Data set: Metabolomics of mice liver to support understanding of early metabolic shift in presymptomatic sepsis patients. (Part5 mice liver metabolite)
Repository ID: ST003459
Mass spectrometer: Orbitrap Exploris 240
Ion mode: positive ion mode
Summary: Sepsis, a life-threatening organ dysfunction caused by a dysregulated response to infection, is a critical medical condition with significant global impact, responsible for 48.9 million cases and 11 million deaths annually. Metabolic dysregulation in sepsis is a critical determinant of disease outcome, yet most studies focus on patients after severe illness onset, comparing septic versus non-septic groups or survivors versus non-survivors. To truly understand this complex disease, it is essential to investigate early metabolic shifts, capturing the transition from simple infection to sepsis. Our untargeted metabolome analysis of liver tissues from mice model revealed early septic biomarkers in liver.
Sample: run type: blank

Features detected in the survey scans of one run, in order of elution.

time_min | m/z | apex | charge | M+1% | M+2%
6.48 | 138.055 | 2.7e4 | - | - | -
6.48 | 292.192 | 2.4e4 | - | - | -
6.48 | 267.232 | 2.4e4 | - | - | -
6.48 | 172.097 | 2.2e4 | - | - | -
6.49 | 328.196 | 1.6e5 | - | - | -
6.49 | 222.149 | 1.3e5 | - | - | -
6.49 | 158.118 | 1.2e5 | - | - | -
6.49 | 212.127 | 3.3e4 | - | - | -
6.49 | 253.128 | 2.5e4 | - | - | -
6.49 | 140.107 | 2.5e4 | - | - | -
6.49 | 103.039 | 2.2e4 | - | - | -
6.50 | 218.139 | 8.1e4 | - | - | -
6.50 | 179.128 | 7.8e4 | - | - | -
6.50 | 94.065 | 2.4e4 | - | - | -
6.50 | 255.157 | 2.4e4 | - | - | -
6.50 | 164.128 | 2.4e4 | - | - | -
6.50 | 206.139 | 2.4e4 | - | - | -
6.51 | 191.128 | 8.5e4 | - | - | -
6.51 | 209.165 | 5.3e4 | - | - | -
6.51 | 182.154 | 3.1e4 | - | - | -
6.51 | 269.211 | 2.3e4 | - | - | -
6.51 | 251.185 | 2.2e4 | - | - | -
6.52 | 414.249 | 2.1e5 | - | - | -
6.52 | 665.289 | 7.2e4 | - | - | -
6.52 | 190.159 | 4.4e4 | - | - | -
6.52 | 136.076 | 2.4e4 | - | - | -
6.52 | 522.753 | 2.4e4 | - | - | -
6.52 | 158.081 | 2.2e4 | - | - | -
6.54 | 297.191 | 1.4e5 | - | - | -
6.54 | 99.044 | 1.3e5 | - | - | -
6.54 | 314.217 | 1.3e5 | - | - | -
6.54 | 673.357 | 1.1e5 | - | - | -
6.54 | 160.133 | 1.1e5 | - | - | -
6.54 | 134.997 | 3.6e4 | - | - | -
6.54 | 85.101 | 3.3e4 | - | - | -
6.54 | 185.128 | 2.6e4 | - | - | -
6.54 | 89.079 | 2.5e4 | - | - | -
6.54 | 370.295 | 2.5e4 | - | - | -
6.55 | 195.088 | 2.2e5 | - | - | -
6.55 | 418.265 | 1.7e5 | - | - | -
6.55 | 257.100 | 3.7e4 | - | - | -
6.55 | 290.160 | 3.3e4 | - | - | -
6.55 | 165.112 | 3.0e4 | - | - | -
6.55 | 163.075 | 2.9e4 | - | - | -
6.56 | 252.166 | 4.1e5 | 2 | 34 | -
6.56 | 372.202 | 4.0e5 | - | - | -
6.56 | 503.325 | 3.5e5 | 1 | 31 | 30
6.56 | 253.164 | 1.3e5 | - | - | -
6.56 | 504.265 | 1.3e5 | - | - | -
6.56 | 213.073 | 9.4e4 | - | - | -
6.56 | 197.081 | 7.8e4 | - | - | -
6.56 | 241.105 | 3.6e4 | - | - | -
6.56 | 168.138 | 3.5e4 | - | - | -
6.56 | 173.081 | 3.3e4 | - | - | -
6.56 | 138.091 | 2.7e4 | - | - | -
6.56 | 600.698 | 2.4e4 | - | - | -
6.57 | 349.217 | 7.5e4 | - | - | -
6.57 | 132.102 | 5.0e4 | - | - | -
6.57 | 342.212 | 4.2e4 | - | - | -
6.57 | 112.076 | 3.0e4 | - | - | -
6.57 | 198.149 | 2.8e4 | - | - | -
6.57 | 170.154 | 2.5e4 | - | - | -
6.57 | 203.128 | 2.2e4 | - | - | -
6.58 | 223.154 | 2.6e5 | - | - | -
6.58 | 415.254 | 1.0e5 | - | - | -
6.58 | 191.154 | 4.3e4 | - | - | -
6.58 | 147.102 | 3.4e4 | - | - | -
6.58 | 201.123 | 3.0e4 | - | - | -
6.58 | 109.076 | 2.5e4 | - | - | -
6.59 | 372.223 | 2.4e5 | - | - | -
6.59 | 177.091 | 8.7e4 | - | - | -
6.59 | 432.783 | 4.3e4 | - | - | -
6.59 | 188.143 | 3.8e4 | - | - | -
6.59 | 177.102 | 3.1e4 | - | - | -
6.59 | 157.122 | 2.5e4 | - | - | -
6.59 | 118.943 | 2.5e4 | - | - | -
6.60 | 490.286 | 3.7e5 | - | - | -
6.60 | 312.165 | 8.5e4 | - | - | -
6.60 | 230.175 | 6.4e4 | - | - | -
6.60 | 155.118 | 4.3e4 | - | - | -
6.62 | 331.989 | 3.7e5 | 3 | 62 | -
6.62 | 225.160 | 2.6e5 | - | - | -
6.62 | 363.249 | 1.0e5 | - | - | -
6.62 | 497.480 | 1.0e5 | 2 | 83 | -
6.62 | 245.137 | 4.1e4 | - | - | -
6.62 | 224.956 | 3.4e4 | - | - | -
6.62 | 355.288 | 3.0e4 | - | - | -
6.62 | 110.060 | 2.9e4 | - | - | -
6.62 | 124.076 | 2.2e4 | - | - | -
6.63 | 187.096 | 3.1e5 | - | - | -
6.63 | 111.080 | 1.1e5 | - | - | -
6.63 | 209.078 | 8.7e4 | - | - | -
6.63 | 151.075 | 7.5e4 | - | - | -
6.63 | 357.236 | 7.4e4 | - | - | -
6.63 | 168.066 | 5.3e4 | - | - | -
6.63 | 166.123 | 2.3e4 | - | - | -
6.64 | 358.244 | 1.4e5 | - | - | -
6.64 | 314.175 | 1.2e5 | - | - | -
6.64 | 462.291 | 1.2e5 | - | - | -
6.64 | 136.076 | 6.1e4 | - | - | -
